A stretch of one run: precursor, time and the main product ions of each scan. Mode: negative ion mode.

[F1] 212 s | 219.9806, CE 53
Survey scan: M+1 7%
mass/charge: 93.035; 94.039; 96.043; 98.957; 138.029; 140.033; 219.981
Abund: 20; 100; 4; 3; 32; 4; 9

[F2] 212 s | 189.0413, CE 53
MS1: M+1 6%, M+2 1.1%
mass/charge: 54.036; 68.998; 70.002; 72.018; 86.002; 99.010; 100.013; 120.927; 129.021; 130.024; 175.021
Abund: 5; 12; 8; 7; 9; 30; 31; 6; 30; 100; 22

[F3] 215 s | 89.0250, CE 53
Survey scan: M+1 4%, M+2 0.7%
mass/charge: 71.014; 87.009; 89.025
Abund: 3; 2; 100

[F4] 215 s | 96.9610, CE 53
mass/charge: 79.958; 96.961
Abund: 30; 100

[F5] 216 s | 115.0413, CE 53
mass/charge: 50.121; 62.552; 62.570; 71.014; 94.098; 97.943; 104.209
Abund: 57; 57; 61; 100; 71; 74; 69

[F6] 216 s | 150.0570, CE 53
mass/charge: 69.068; 93.035; 118.031; 134.051; 145.846; 150.057
Abund: 6; 100; 9; 6; 6; 25

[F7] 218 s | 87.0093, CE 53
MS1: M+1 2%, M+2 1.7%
mass/charge: 56.977; 87.009
Abund: 6; 100

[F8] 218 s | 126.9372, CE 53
mass/charge: 82.947; 91.976; 123.026
Abund: 100; 84; 36

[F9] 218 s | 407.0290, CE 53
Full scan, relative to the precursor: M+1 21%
mass/charge: 93.036; 137.026; 174.830; 216.983; 390.787
Abund: 100; 37; 19; 34; 21

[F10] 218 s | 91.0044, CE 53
mass/charge: 60.954; 73.055; 77.074
Abund: 100; 89; 99

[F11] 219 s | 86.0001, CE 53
mass/charge: 51.761; 52.423; 54.902; 64.163; 77.339; 77.344; 77.597; 86.000
Abund: 12; 14; 16; 16; 14; 15; 17; 100

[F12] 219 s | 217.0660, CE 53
mass/charge: 65.040; 93.035; 96.961; 137.026
Abund: 3; 100; 4; 30

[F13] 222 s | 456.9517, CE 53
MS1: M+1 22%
mass/charge: 79.958; 93.036; 96.961; 108.023; 137.026; 145.871; 216.982; 447.858; 456.953
Abund: 6; 100; 5; 7; 27; 5; 6; 5; 12

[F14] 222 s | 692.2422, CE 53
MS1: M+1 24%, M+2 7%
mass/charge: 53.046; 54.949; 65.040; 79.958; 93.035; 96.961; 98.032; 120.968; 124.870; 137.026; 158.021; 171.097; 216.982; 479.017
Abund: 2; 2; 4; 3; 100; 3; 2; 3; 3; 24; 3; 3; 9; 3

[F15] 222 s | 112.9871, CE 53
mass/charge: 55.857; 68.996; 77.423; 78.258; 91.976; 101.736
Abund: 14; 100; 16; 17; 22; 18

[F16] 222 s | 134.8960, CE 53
mass/charge: 68.080; 99.927; 117.020; 134.896
Abund: 12; 48; 11; 100

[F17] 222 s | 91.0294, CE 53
mass/charge: 83.058; 91.029
Abund: 14; 100

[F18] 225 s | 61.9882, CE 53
mass/charge: 61.988
Abund: 100

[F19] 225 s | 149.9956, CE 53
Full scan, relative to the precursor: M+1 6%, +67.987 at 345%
mass/charge: 50.279; 62.772; 82.791; 93.035; 106.006; 149.996
Abund: 32; 37; 47; 66; 70; 100

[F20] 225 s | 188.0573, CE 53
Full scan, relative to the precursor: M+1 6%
mass/charge: 59.014; 102.057; 128.037; 170.047; 188.060
Abund: 49; 100; 80; 26; 37

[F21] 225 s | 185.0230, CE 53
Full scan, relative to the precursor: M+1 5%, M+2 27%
mass/charge: 63.085; 88.065; 89.990; 180.095
Abund: 80; 100; 71; 84

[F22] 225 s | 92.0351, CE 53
mass/charge: 54.495; 55.766; 56.271; 92.035
Abund: 21; 20; 22; 100

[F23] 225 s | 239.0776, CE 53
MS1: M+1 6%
mass/charge: 64.288; 70.538; 88.355; 89.025; 107.638; 171.245; 190.665
Abund: 82; 79; 95; 94; 76; 97; 100

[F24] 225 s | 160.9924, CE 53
mass/charge: 51.076; 61.094; 69.047; 79.958; 80.966; 86.871; 91.974; 160.993
Abund: 5; 6; 6; 100; 27; 8; 8; 14

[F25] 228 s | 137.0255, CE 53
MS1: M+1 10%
mass/charge: 65.040; 93.035; 137.026
Abund: 3; 100; 6

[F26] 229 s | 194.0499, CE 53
mass/charge: 74.025; 79.958; 80.966; 82.091; 93.035; 100.006; 106.982; 124.009; 128.074; 194.050
Abund: 4; 100; 8; 2; 10; 5; 11; 3; 3; 54

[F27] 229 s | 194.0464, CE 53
mass/charge: 74.025; 79.958; 80.966; 93.035; 100.005; 106.982; 124.009; 151.052; 194.050
Abund: 2; 100; 11; 12; 7; 10; 3; 2; 50

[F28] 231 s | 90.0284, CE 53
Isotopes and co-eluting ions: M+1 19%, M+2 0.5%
mass/charge: 53.349; 55.662; 85.838; 90.028
Abund: 3; 2; 3; 100

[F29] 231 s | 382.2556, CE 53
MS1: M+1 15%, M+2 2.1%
mass/charge: 61.988; 98.976; 206.900; 281.272; 365.297
Abund: 100; 2; 2; 2; 3

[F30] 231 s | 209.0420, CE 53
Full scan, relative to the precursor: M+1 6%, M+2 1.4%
mass/charge: 53.972; 91.973; 97.648; 108.617; 163.311
Abund: 48; 100; 57; 59; 60

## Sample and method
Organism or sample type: Rattus norvegicus
Mass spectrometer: Thermo Q Exactive Orbitrap
Preparation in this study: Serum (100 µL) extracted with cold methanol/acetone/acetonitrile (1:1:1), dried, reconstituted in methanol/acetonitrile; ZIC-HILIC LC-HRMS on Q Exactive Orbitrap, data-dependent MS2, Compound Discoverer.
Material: serum
Health: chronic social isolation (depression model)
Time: 3 weeks treatment
Dose: 15 mg/kg/day
Treatment: fluoxetine
Study: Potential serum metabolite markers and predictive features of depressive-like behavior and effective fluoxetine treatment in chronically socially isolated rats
